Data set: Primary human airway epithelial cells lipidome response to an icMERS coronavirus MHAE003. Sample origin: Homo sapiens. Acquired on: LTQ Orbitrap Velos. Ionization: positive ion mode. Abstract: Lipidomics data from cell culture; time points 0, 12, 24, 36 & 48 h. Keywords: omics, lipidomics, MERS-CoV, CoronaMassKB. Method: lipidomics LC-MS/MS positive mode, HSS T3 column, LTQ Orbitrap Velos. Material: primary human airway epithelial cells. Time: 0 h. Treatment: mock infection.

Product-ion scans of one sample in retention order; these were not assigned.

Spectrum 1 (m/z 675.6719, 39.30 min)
{"msms": [[184.0731,100],[338.3401,13],[185.0771,9],[109.1012,6],[517.0265,5],[310.2495,4],[399.8246,4],[550.2587,4],[101.0929,4],[615.3179,4],[610.5494,4],[465.1268,3],[504.1003,3],[176.9061,3],[199.7686,3],[134.1103,3],[176.8974,3]]}

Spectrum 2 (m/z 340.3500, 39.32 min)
{"msms": [[306.0106,100],[284.3562,97],[324.3160,96],[111.1410,61],[256.3068,59],[185.2026,57],[128.1212,50],[228.2845,50],[123.1297,45],[125.1635,45],[179.2061,44],[149.1512,42],[95.1171,41],[165.1884,39],[129.1610,39],[97.1180,36],[114.1202,35]]}

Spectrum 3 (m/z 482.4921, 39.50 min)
{"msms": [[464.6945,100],[436.6766,12],[422.4633,12],[435.7344,10],[446.4991,6],[227.2369,5],[423.6809,5],[283.3195,4],[454.6904,4],[301.3467,4],[408.3810,4],[384.4487,4],[445.6548,4],[450.7594,3],[294.3151,3],[448.6873,3],[395.6684,3],[350.3813,3],[360.4310,3],[410.4718,3],[379.9247,3],[366.3962,2]]}

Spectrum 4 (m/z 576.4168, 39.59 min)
{"msms": [[558.7020,100],[557.7122,47],[559.6848,46],[516.8024,27],[489.5717,25],[531.6763,23],[518.4756,14],[540.7932,11],[519.5111,11],[529.7549,10],[476.5463,10],[520.5135,8],[513.5032,8],[539.6889,7],[517.8675,7],[491.5712,6],[474.5556,6],[464.7872,6],[502.7275,5],[475.6875,5],[530.7924,5],[534.0833,5]]}

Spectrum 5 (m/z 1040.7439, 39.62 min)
{"msms": [[227.2636,100],[1023.9619,48],[227.9020,10],[256.1489,8],[387.4391,6],[359.2773,6],[515.5914,6],[487.5605,5],[1022.6595,5],[299.3688,4],[797.6886,4],[769.8312,3],[531.5637,3],[559.6195,3],[557.7019,3],[575.6577,3],[331.3984,2],[841.8339,2],[603.6353,2],[647.6724,2],[735.7208,2],[469.4967,1]]}

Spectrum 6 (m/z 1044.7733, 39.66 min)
{"msms": [[255.3131,100],[227.2387,52],[1027.9570,19],[359.3048,8],[387.3810,6],[299.3189,5],[271.3178,3],[228.0792,3],[773.8923,2],[1026.4827,2],[403.3137,1]]}

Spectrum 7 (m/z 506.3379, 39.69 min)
{"msms": [[489.5778,100],[446.6669,64],[460.7052,57],[470.7040,52],[443.4767,42],[373.4286,40],[490.3714,32],[283.3133,24],[471.5537,24],[448.5507,23],[469.7961,22],[497.7851,20],[462.7178,18],[478.7168,18],[394.4508,17],[419.4514,16],[429.7384,16],[169.2182,16],[364.4235,15],[360.6978,14],[295.7385,14],[390.8405,14]]}

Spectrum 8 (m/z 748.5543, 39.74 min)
{"msms": [[227.2778,100],[731.7397,59],[730.9193,12],[184.0964,6],[730.0840,3],[255.2838,2],[522.4646,1],[487.4547,1],[607.6687,1],[443.4476,1],[531.5267,1]]}

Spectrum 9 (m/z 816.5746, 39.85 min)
{"msms": [[798.8038,100],[631.8071,50],[782.7915,37],[780.7434,16],[662.7040,9],[799.8607,9],[184.0764,8],[702.6925,7],[675.7338,5],[781.5409,3],[757.7147,2],[729.7196,2],[674.7633,2],[481.5360,2],[631.1105,2],[755.8746,2],[436.8391,2],[436.0518,2],[533.4941,1],[543.6152,1],[764.8411,1],[753.4677,1]]}

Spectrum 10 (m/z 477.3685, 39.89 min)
{"msms": [[460.5491,100],[421.4825,86],[445.5233,68],[419.4713,47],[441.5414,39],[401.4415,30],[458.5454,24],[420.4699,20],[317.1139,16],[405.4424,14],[323.3907,13],[335.4168,12],[313.2118,11],[109.0877,11],[379.4300,10],[209.2445,10],[447.4991,10],[393.4020,10],[404.3886,9],[365.4374,9],[375.2172,9],[205.2582,9]]}

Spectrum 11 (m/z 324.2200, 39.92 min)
{"msms": [[279.2402,100],[83.0447,11],[280.2460,7],[266.3208,6],[195.2388,5]]}

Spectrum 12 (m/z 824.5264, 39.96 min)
{"msms": [[765.7479,100],[806.7737,81],[807.7052,29],[737.7748,24],[639.8604,22],[763.9763,19],[184.1060,17],[739.6470,15],[683.7938,13],[781.0815,12],[791.0347,11],[641.7281,11],[781.7891,10],[679.7446,10],[748.8784,10],[449.7979,10],[542.3464,10],[740.2606,9],[517.1950,9],[636.8108,8],[730.6729,8],[701.1383,8]]}

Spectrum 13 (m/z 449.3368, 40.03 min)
{"msms": [[431.5257,100],[389.4621,8],[432.4364,7],[392.9605,4],[417.8589,3],[151.1960,3],[365.4224,2],[319.3958,2],[387.4792,2],[373.6603,2],[364.1556,2],[433.2697,2],[239.2515,2],[235.1651,2],[308.7222,2],[441.2554,1],[414.4875,1],[251.2645,1],[328.0998,1]]}

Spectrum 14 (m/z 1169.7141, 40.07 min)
{"msms": [[1153.2925,100],[1152.2086,80],[959.5094,74],[1008.1456,66],[856.5183,65],[929.9565,62],[726.6808,61],[993.2743,43],[865.3547,41],[529.9178,39],[736.1241,38],[1046.1302,37],[1134.4390,36],[732.8583,33],[1165.5718,32],[771.4139,32],[1084.9666,31],[565.8359,31],[294.7953,29],[1043.6272,26],[690.6797,25],[1115.0552,25]]}

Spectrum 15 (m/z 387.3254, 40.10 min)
{"msms": [[201.2145,100],[201.9077,10],[173.1529,7],[331.3477,4],[368.6540,2],[173.8114,1]]}

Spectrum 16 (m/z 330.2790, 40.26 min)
{"msms": [[312.3798,100],[313.3885,59],[267.2250,22],[213.2607,22],[255.2565,21],[285.3084,20],[245.2735,19],[302.2276,18],[294.3486,18],[272.2699,16],[246.2754,16],[314.1175,12],[99.0988,11],[254.2488,10],[252.1623,9],[281.3031,7],[149.1474,6],[295.2468,6],[271.0016,6],[315.0736,6],[175.1704,6],[262.2701,6]]}

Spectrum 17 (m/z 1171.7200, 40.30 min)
{"msms": [[1154.2257,100],[1087.0718,49],[937.6948,41],[1059.7438,34],[881.5339,33],[971.7715,31],[1085.0251,28],[1155.1930,26],[1008.6838,25],[538.9626,24],[840.3458,24],[508.8313,24],[1110.0995,23],[1088.0789,23],[755.9983,22],[886.7460,21],[773.6345,20],[809.5947,19],[1097.9231,19],[982.2770,18],[613.1879,17],[900.9884,17]]}

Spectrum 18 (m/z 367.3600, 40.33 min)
{"msms": [[125.1355,100],[99.0777,89],[239.2852,82],[310.3040,68],[317.8901,58],[167.0428,52]]}

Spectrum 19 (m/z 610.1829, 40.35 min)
{"msms": [[355.0696,100],[285.0094,30],[221.0840,25],[299.0615,23],[239.0945,17],[149.0447,15],[281.0510,12],[415.0360,11],[400.9843,9],[418.9949,8],[167.0552,6],[344.9758,5],[225.0422,3],[489.0571,2],[373.0806,2],[266.9973,2],[359.0306,1],[268.9785,1]]}

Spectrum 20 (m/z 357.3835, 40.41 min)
{"msms": [[245.2263,100],[340.3924,65],[115.1414,35],[231.2649,32],[338.4027,32],[297.2524,30],[298.7042,27],[273.2622,26],[269.2454,25],[235.2392,24],[217.2632,23],[329.3473,23],[282.2973,21],[294.2860,19],[175.2043,16],[321.3848,16],[227.2709,15],[272.1913,15],[283.3257,14],[219.2104,14],[243.2431,12],[257.1749,12]]}

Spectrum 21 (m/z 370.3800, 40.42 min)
{"msms": [[195.0358,100],[116.9679,12],[329.0066,8],[352.3879,6],[310.9969,6],[268.9502,6],[325.3397,5],[300.3266,4],[159.0143,4],[97.1013,4],[353.0439,4],[109.1015,3],[95.0859,3],[118.9836,3],[192.8987,3],[161.0301,2],[123.1159,2],[227.0884,2],[324.3258,2],[106.9119,2],[318.2269,2],[252.7540,1]]}

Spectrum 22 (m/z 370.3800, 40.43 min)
{"msms": [[328.9916,100],[353.3177,63],[195.1042,26],[311.3872,20],[295.1862,13],[312.7283,9],[257.2835,6],[354.1289,5],[123.1459,5],[308.3853,5],[231.2599,4],[195.8293,4],[189.8586,4],[322.1116,4],[253.2138,3],[151.1679,3],[269.2619,3],[191.2077,3],[222.9081,3]]}

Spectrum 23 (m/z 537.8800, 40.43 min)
{"msms": [[419.8521,100],[478.8649,58],[322.9143,40],[360.8382,25],[265.2718,24],[304.9040,21],[299.0618,21],[264.2685,21],[300.0616,16],[453.8582,14],[149.0448,14],[263.9011,13],[281.0509,11],[301.0587,11],[394.8440,10],[436.8537,8],[282.0512,8],[252.2687,7],[167.0549,7],[281.9111,7],[253.2718,6],[416.0360,6]]}

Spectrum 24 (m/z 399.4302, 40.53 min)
{"msms": [[299.2727,100],[381.4573,42],[255.2761,31],[231.2484,17],[273.2630,13],[199.0593,12],[380.8065,7],[357.4338,6],[300.3226,4],[354.3915,3],[129.1325,3],[337.3958,3],[341.3956,3],[253.9745,3],[355.3848,2],[147.1012,2],[338.7323,2],[367.3640,1],[175.2007,1],[135.1670,1],[227.1336,1],[325.3894,1]]}

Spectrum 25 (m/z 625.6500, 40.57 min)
{"msms": [[569.6190,100],[607.6157,82],[567.5199,75],[315.3026,73],[608.5413,48],[565.6364,18],[295.3226,18],[568.5265,17],[581.6573,16],[370.3940,15],[455.0753,15],[413.3271,14],[495.4550,12],[316.3133,9],[331.4047,9],[549.0697,9],[564.6523,9],[521.9067,9],[523.5244,8],[435.7271,8],[367.3760,8],[527.5074,7]]}

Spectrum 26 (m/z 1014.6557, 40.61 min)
{"msms": [[528.6585,100],[852.9409,51],[690.8404,27],[510.6798,21],[996.8459,13],[997.9651,10],[851.8500,7],[689.9460,4],[766.7147,3],[765.5719,2],[929.8054,2],[956.7538,2],[816.6719,2],[689.1183,1],[827.7581,1],[834.9233,1],[615.6240,1],[632.5946,1],[903.3055,1],[774.7317,1],[367.8228,1],[529.4579,1]]}

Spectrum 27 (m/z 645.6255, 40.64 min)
{"msms": [[334.4084,100],[533.6090,12],[598.6513,6],[627.6956,4],[532.5336,3],[542.7157,3],[628.6675,2],[630.7012,2],[585.5831,1],[582.6475,1],[599.5412,1],[335.6571,1],[587.6429,1],[601.4649,1]]}

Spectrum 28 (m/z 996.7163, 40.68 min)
{"msms": [[979.9027,100],[255.9841,57],[228.0335,24],[510.6987,16],[559.6357,14],[515.5434,13],[487.5150,11],[531.5311,11],[978.4314,10],[387.4464,9],[725.7675,6],[672.8457,6],[834.9075,5],[753.7935,5],[603.7123,4],[287.3162,4],[575.6772,4],[425.5123,4],[381.4568,4],[492.7092,4],[537.6835,3],[541.7240,3]]}

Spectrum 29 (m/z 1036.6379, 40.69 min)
{"msms": [[874.8588,100],[875.8462,32]]}

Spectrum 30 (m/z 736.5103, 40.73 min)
{"msms": [[718.6884,100],[184.1716,60],[651.6710,57],[595.5295,53],[719.7188,33],[621.4857,32],[677.7159,28],[349.4245,25],[185.1268,22],[691.6049,20],[727.4142,19],[635.6149,17],[425.4784,17],[700.5828,17],[676.8331,16],[692.7310,15],[701.7841,14],[373.3916,14],[638.0763,14],[496.3588,14],[638.7229,13],[574.1025,13]]}
